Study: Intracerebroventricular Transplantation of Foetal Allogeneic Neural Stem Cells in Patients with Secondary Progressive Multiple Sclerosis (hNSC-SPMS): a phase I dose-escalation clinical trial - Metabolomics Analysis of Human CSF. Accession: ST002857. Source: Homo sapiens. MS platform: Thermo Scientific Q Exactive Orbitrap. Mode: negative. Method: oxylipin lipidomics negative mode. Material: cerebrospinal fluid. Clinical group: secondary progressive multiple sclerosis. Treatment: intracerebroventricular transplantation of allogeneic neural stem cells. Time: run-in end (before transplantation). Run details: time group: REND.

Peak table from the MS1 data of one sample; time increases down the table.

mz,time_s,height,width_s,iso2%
274.9719,251,3.7e4,2,-
453.0375,251,2.7e4,2,-
581.0479,251,2.2e4,2,-
436.9591,251,2.2e4,2,-
517.0312,251,2.1e4,2,-
271.2281,252,1.2e5,12,-
265.6000,253,9.9e4,1,-
264.6958,253,4.6e4,3,-
391.2704,253,2.9e4,2,-
385.3073,253,2.6e4,3,-
733.2093,253,2.5e4,2,-
292.9954,253,2.5e4,4,-
553.2852,253,1.6e5,2,-
401.1228,253,1.4e5,2,-
365.0733,253,1.3e5,2,-
531.3032,253,1.0e5,2,-
350.1254,253,5.7e4,3,-
447.1132,253,5.2e4,2,-
223.3785,253,3.9e4,3,-
469.1104,253,3.7e4,3,-
391.1774,253,3.2e4,2,-
379.1286,253,3.2e4,2,-
135.0552,253,2.1e4,17,-
425.0535,253,2.6e5,2,50
377.1617,253,1.2e5,2,-
435.0820,253,9.1e4,3,-
302.0220,253,5.6e4,2,-
395.1056,253,4.9e4,2,-
479.1080,253,4.6e4,2,-
303.9887,253,3.7e4,19,-
405.0660,253,3.6e4,2,-
795.3759,253,3.5e4,4,-
349.1093,253,2.8e4,2,-
391.0940,253,2.7e4,2,-
303.0202,253,2.6e4,2,-
226.9867,254,9.0e4,2,-
291.0162,254,7.8e4,2,-
223.3754,254,6.2e4,2,-
233.0281,254,5.1e4,2,-
367.0140,254,4.9e4,2,-
289.9370,254,4.0e4,20,-
439.0535,254,3.7e4,2,-
458.0009,254,2.0e4,3,-
349.0554,254,1.1e5,2,46
283.0859,254,9.3e4,3,-
319.1225,254,3.2e4,4,-
351.2310,254,2.4e4,2,-
202.9390,254,2.0e4,18,-
383.2417,255,1.8e5,2,-
451.2294,255,3.1e4,2,-
373.2130,255,2.9e4,2,-
449.0607,255,2.4e4,5,-
243.1967,255,4.8e4,2,-
559.3855,256,7.8e4,4,-
284.9745,256,7.3e4,4,-
313.2386,256,6.9e4,3,-
499.0725,256,2.4e5,2,63
167.0193,256,2.4e5,4,-
509.1007,256,1.7e5,2,26
463.0958,256,1.6e5,2,22
553.1275,256,6.6e4,2,25
503.0665,256,2.8e4,2,-
375.0247,257,1.4e5,5,15
365.1406,257,6.7e4,9,-
358.0140,257,3.6e4,6,-
441.0329,257,2.8e4,3,-
527.0208,258,3.2e5,2,27
297.2436,258,2.6e5,3,-
436.9705,258,9.4e4,2,-
311.2230,258,9.3e4,2,-
573.0264,258,7.8e4,2,27
409.0220,258,7.4e4,2,44
562.9974,258,4.4e4,2,59
377.0387,258,3.6e4,2,-
171.1382,258,3.4e4,3,-
595.0084,258,3.3e4,3,-
391.2704,258,2.4e4,2,-
509.0098,258,2.3e4,5,-
365.2310,258,2.2e4,2,-
168.0188,258,2.5e4,3,-
223.3755,258,6.8e4,3,-
299.2231,258,4.6e4,3,-
195.0145,258,3.5e4,2,-
222.6839,258,2.6e4,3,-
222.6789,259,6.0e4,3,-
307.0472,259,5.6e4,2,-
485.0202,259,4.8e4,3,-
365.0347,259,3.0e4,3,-
277.1842,259,2.6e4,5,-
499.0207,259,2.2e4,2,-
282.9949,259,9.8e4,4,-
404.3381,259,4.3e4,2,-
479.0174,259,4.1e4,2,-
433.0122,259,3.1e4,7,-
239.4452,260,2.1e4,3,-
301.0233,260,2.5e5,6,-
313.6572,260,2.2e5,1,-
312.4972,260,1.1e5,1,-
312.5061,260,9.1e4,2,-
243.0356,260,5.4e4,3,-
353.0488,260,5.1e4,2,-
525.0413,260,4.4e4,3,-
359.7949,260,4.1e4,1,-
292.9951,260,3.6e4,3,-
558.0174,260,3.5e4,2,-
416.0020,260,3.2e4,2,-
317.0715,261,2.1e5,2,-
627.1646,261,1.6e5,2,50
150.9877,261,1.5e5,2,-
387.0972,261,1.3e5,2,18
269.0341,261,1.2e5,2,-
425.0537,261,8.5e4,5,-
415.3182,261,7.8e4,2,-
381.0537,261,7.6e4,2,27
403.1106,261,7.2e4,2,-
242.0379,261,6.8e4,7,-
519.1030,261,5.1e4,1,-
363.0770,261,4.4e4,2,-
415.0038,261,3.4e4,2,-
413.0029,261,3.1e4,3,-
472.3392,261,3.1e4,3,-
458.0009,261,3.0e4,3,-
680.0764,261,2.6e4,2,-
295.2282,261,2.4e4,8,-
417.1257,261,2.3e4,2,-
267.1969,261,2.1e4,7,-
463.0594,261,1.4e5,2,24
517.0462,261,8.3e4,2,59
459.0071,261,6.4e4,2,-
437.0247,261,4.3e4,3,-
318.9803,261,3.8e4,2,-
527.0755,261,3.0e4,3,-
409.2728,262,1.1e5,2,-
291.1607,262,4.2e4,4,-
411.2698,262,3.7e4,1,-
785.5064,262,2.4e4,2,-
283.2283,262,2.1e4,20,-
215.0535,262,2.1e4,20,-
146.0812,262,2.1e4,16,-
521.0828,262,2.1e5,3,28
585.0991,262,1.0e5,2,30
575.0704,262,6.6e4,2,67
226.9866,262,6.5e4,4,-
448.0649,262,6.0e4,4,-
367.0142,262,3.4e4,3,-
567.0886,262,2.7e4,2,-
456.3448,262,2.4e4,1,-
407.2570,262,1.1e5,3,-
427.0499,262,3.8e4,5,-
379.1566,262,3.3e4,4,-
321.1741,263,1.8e5,3,-
436.0820,263,3.6e4,1,-
477.1290,264,1.7e5,3,-
372.0661,264,1.7e5,3,-
136.9719,264,1.3e5,3,-
165.8177,264,1.1e5,3,-
131.0702,264,1.0e5,2,-
213.0424,264,8.7e4,3,-
128.0341,264,6.4e4,4,-
153.0019,264,2.6e5,3,-
168.0189,264,2.5e5,3,-
224.0315,264,1.9e5,10,-
152.9670,264,1.8e5,3,-
409.0216,264,1.7e5,2,-
632.0359,264,1.5e5,4,-
358.9931,264,1.3e5,3,-
193.0351,264,1.3e5,2,-
212.0451,264,1.3e5,3,-
487.0216,264,1.2e5,3,-
151.9873,264,9.9e4,3,-
119.9608,264,7.4e4,2,-
101.9323,264,7.1e4,5,-
357.0138,264,3.3e5,4,-
427.0674,264,2.2e5,3,-
179.0191,264,1.4e5,3,-
233.0280,264,1.2e5,3,-
132.9758,264,1.1e5,3,-
195.0144,264,1.1e5,2,-
301.0055,264,1.1e5,2,-
532.0194,264,1.1e5,4,-
393.1047,264,7.0e4,3,-
136.0467,264,6.3e4,3,-
323.1687,264,5.5e4,4,-
233.0154,264,5.2e4,4,-
377.2730,265,2.9e5,29,-
455.0721,265,9.8e4,3,-
512.2371,265,5.0e4,4,-
221.1543,265,2.6e5,3,-
123.0551,265,6.9e4,4,-
165.0978,266,1.6e5,4,-
213.1492,266,7.6e4,24,-
187.0969,266,7.4e4,19,-
465.1110,266,5.8e4,3,-
157.0974,266,4.4e4,2,-
153.1023,266,4.2e4,4,-
118.9256,266,3.9e4,2,-
327.2542,266,3.2e5,3,-
250.1448,266,1.2e5,2,-
140.0706,266,1.0e5,64,-
120.0554,266,6.0e4,3,-
